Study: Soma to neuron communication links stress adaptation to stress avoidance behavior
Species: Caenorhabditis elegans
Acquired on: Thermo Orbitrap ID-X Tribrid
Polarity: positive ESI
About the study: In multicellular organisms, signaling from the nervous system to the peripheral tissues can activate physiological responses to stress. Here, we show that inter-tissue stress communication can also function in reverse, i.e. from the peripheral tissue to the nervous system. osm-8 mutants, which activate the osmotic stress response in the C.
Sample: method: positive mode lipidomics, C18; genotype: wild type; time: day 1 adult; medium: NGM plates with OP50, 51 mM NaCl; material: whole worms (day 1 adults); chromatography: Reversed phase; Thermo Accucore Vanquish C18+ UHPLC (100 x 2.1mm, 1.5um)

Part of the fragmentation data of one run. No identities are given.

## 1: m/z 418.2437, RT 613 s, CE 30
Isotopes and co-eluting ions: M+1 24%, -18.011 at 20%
peak_mz;Relative
88.112;100
141.285;91

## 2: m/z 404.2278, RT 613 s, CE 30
peak_mz;Relative
52.485;78
53.482;90
86.528;80
90.045;81
236.165;100

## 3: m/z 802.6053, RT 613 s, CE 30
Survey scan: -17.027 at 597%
peak_mz;Relative
184.073;100
341.181;19
430.160;16
464.555;16

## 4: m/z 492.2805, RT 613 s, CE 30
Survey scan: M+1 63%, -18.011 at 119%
peak_mz;Relative
52.985;100
54.198;60
80.670;62
345.242;61

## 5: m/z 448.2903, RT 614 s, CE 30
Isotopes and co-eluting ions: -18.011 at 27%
peak_mz;Relative
88.111;100
90.905;62
186.248;72

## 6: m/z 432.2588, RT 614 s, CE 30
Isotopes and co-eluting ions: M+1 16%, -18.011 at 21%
peak_mz;Relative
65.288;92
80.960;86
104.238;83
114.737;95
159.004;100
171.999;100

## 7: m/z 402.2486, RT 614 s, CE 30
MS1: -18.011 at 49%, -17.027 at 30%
peak_mz;Relative
60.767;92
162.513;100
176.950;95

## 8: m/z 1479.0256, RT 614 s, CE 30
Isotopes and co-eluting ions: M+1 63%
peak_mz;Relative
184.073;83
209.172;70
574.501;100
594.987;83
898.510;99
1106.494;81

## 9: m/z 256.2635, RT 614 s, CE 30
peak_mz;Relative
109.850;20
130.309;21
137.874;20
256.262;100

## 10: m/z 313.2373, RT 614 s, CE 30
peak_mz;Relative
75.006;81
94.884;86
179.199;100
223.830;85
255.240;79

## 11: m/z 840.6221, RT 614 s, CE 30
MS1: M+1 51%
peak_mz;Relative
89.802;6
92.398;6
184.073;100

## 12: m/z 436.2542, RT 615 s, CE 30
peak_mz;Relative
104.469;89
132.392;96
133.717;86
220.622;100
239.149;87
264.827;86
310.824;93

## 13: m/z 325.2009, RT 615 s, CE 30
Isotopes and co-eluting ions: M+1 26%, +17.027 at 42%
peak_mz;Relative
66.966;100
104.889;92

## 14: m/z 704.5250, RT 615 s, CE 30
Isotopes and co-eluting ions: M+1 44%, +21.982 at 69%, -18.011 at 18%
peak_mz;Relative
75.448;24
77.471;26
92.800;26
194.605;29
212.877;27
535.471;100
563.494;51

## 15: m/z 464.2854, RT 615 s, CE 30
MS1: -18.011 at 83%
peak_mz;Relative
74.119;89
96.059;93
105.662;98
192.764;100
332.589;98

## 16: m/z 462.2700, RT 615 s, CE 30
peak_mz;Relative
70.881;86
97.064;100
139.179;90
285.892;86

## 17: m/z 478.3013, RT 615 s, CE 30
peak_mz;Relative
62.091;60
88.112;100
102.080;54
157.902;58

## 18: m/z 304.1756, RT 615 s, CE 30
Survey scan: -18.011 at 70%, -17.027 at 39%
peak_mz;Relative
65.064;76
66.134;94
81.432;91
111.912;100

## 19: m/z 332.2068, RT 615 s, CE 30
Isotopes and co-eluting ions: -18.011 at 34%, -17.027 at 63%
peak_mz;Relative
54.701;84
58.224;100
111.620;97
127.517;92
251.530;90

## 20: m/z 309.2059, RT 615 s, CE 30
peak_mz;Relative
52.341;100
64.630;96
73.600;80
104.644;81

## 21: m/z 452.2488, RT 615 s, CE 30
peak_mz;Relative
60.188;99
60.265;88
76.525;85
77.834;85
77.840;85
100.047;100
101.959;88
149.460;95
168.353;86

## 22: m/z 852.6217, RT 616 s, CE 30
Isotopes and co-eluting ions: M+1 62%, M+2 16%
peak_mz;Relative
184.073;100
794.568;6

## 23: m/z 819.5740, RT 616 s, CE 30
peak_mz;Relative
86.096;6
146.982;3
184.073;100
636.496;4
650.523;5

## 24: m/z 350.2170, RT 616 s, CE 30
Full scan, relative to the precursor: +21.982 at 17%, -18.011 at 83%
peak_mz;Relative
52.202;88
62.363;100
63.678;85
83.199;99
104.591;85
127.866;93
156.308;85
160.397;97
160.417;81
202.439;86
208.748;95
241.336;99

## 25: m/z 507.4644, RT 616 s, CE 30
peak_mz;Relative
62.443;65
93.536;75
117.235;84
348.729;100
420.030;89
436.165;82

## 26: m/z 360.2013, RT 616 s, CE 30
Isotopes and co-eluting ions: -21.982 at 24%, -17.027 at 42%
peak_mz;Relative
55.013;100
86.967;94
103.110;97
208.950;92

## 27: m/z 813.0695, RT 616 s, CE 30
peak_mz;Relative
86.096;10
91.995;4
146.982;9
178.200;4
183.779;4
184.073;100
185.076;34
186.078;32
187.081;9
627.518;4
647.502;6
670.475;4
737.720;5

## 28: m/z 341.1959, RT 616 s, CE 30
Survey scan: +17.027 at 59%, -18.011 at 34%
peak_mz;Relative
55.036;100
109.918;85
286.345;84
288.268;90

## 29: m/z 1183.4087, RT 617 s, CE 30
peak_mz;Relative
123.117;58
166.159;47
184.074;80
202.108;63
216.123;53
285.183;100
485.284;49
587.290;31
816.539;38
908.891;34

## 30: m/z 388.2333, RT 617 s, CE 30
peak_mz;Relative
55.555;40
88.112;100
149.220;42
166.124;39
199.349;45
224.478;45
254.551;44
265.929;51

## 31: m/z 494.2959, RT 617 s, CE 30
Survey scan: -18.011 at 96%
peak_mz;Relative
53.880;76
56.455;77
114.398;94
146.643;100
186.495;79

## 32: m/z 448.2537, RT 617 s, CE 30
peak_mz;Relative
61.620;43
88.112;100
90.840;49
101.612;52
125.647;46
151.728;41
246.987;46
354.777;51

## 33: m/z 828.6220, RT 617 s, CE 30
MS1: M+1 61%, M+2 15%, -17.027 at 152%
peak_mz;Relative
184.052;4
184.073;100
645.490;3
770.569;6

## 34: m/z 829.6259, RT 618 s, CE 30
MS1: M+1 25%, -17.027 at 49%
peak_mz;Relative
125.000;3
146.982;75
150.054;3
184.073;100
185.077;13
273.038;4
467.515;3
489.356;3
491.242;4
625.529;19
647.500;97
709.167;4
771.482;36

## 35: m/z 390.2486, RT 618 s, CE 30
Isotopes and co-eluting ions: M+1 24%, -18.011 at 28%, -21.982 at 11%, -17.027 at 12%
peak_mz;Relative
71.086;16
101.058;15
149.023;100
167.034;16
202.110;14

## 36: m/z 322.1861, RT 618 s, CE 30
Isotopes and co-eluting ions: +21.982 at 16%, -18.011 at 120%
peak_mz;Relative
54.539;84
55.705;93
56.725;96
64.746;100
119.696;79
146.304;86
149.081;90

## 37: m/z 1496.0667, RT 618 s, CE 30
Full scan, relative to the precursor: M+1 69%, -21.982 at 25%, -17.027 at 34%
peak_mz;Relative
184.073;100
794.568;6

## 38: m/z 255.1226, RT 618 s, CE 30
peak_mz;Relative
50.662;74
52.758;100
83.010;77
98.593;75

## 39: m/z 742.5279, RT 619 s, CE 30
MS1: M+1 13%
peak_mz;Relative
95.086;19
356.274;16
600.511;38
601.510;100

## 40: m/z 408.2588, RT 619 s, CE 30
peak_mz;Relative
53.979;76
57.245;84
87.453;80
96.874;89
126.427;100

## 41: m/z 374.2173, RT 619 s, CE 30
peak_mz;Relative
75.684;84
100.332;100
136.493;92
162.050;94
217.330;88

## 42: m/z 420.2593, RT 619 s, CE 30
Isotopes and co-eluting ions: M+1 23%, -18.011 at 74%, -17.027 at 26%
peak_mz;Relative
58.073;99
95.992;100
371.689;99

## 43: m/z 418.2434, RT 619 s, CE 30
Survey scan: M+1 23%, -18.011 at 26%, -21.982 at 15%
peak_mz;Relative
56.010;96
72.917;100
88.112;97
321.119;94

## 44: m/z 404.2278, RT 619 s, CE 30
peak_mz;Relative
88.112;100
101.732;85
141.466;75
187.387;80

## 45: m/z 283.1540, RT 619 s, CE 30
peak_mz;Relative
51.681;99
82.747;100
161.213;87
237.406;95

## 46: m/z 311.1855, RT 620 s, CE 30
peak_mz;Relative
57.780;92
92.284;95
110.089;86
121.763;93
139.904;97
191.745;100
214.132;98

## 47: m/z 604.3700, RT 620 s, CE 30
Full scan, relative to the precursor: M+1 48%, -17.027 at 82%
peak_mz;Relative
160.427;51
198.295;41
427.252;100
449.099;43

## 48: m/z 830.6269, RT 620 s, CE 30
peak_mz;Relative
146.982;86
184.073;10
489.239;3
625.519;23
626.524;3
647.501;100
648.504;14
771.493;34
772.488;4

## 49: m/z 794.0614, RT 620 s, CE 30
peak_mz;Relative
86.096;3
184.073;100

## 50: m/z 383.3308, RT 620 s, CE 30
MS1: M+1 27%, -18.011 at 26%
peak_mz;Relative
55.698;30
62.509;28
104.703;28
181.436;28
194.953;26
234.585;32
235.649;28
262.528;24
383.332;100

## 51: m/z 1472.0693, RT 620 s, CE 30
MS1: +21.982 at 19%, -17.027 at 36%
peak_mz;Relative
184.073;100
185.076;7
277.154;3
286.224;4
687.115;3
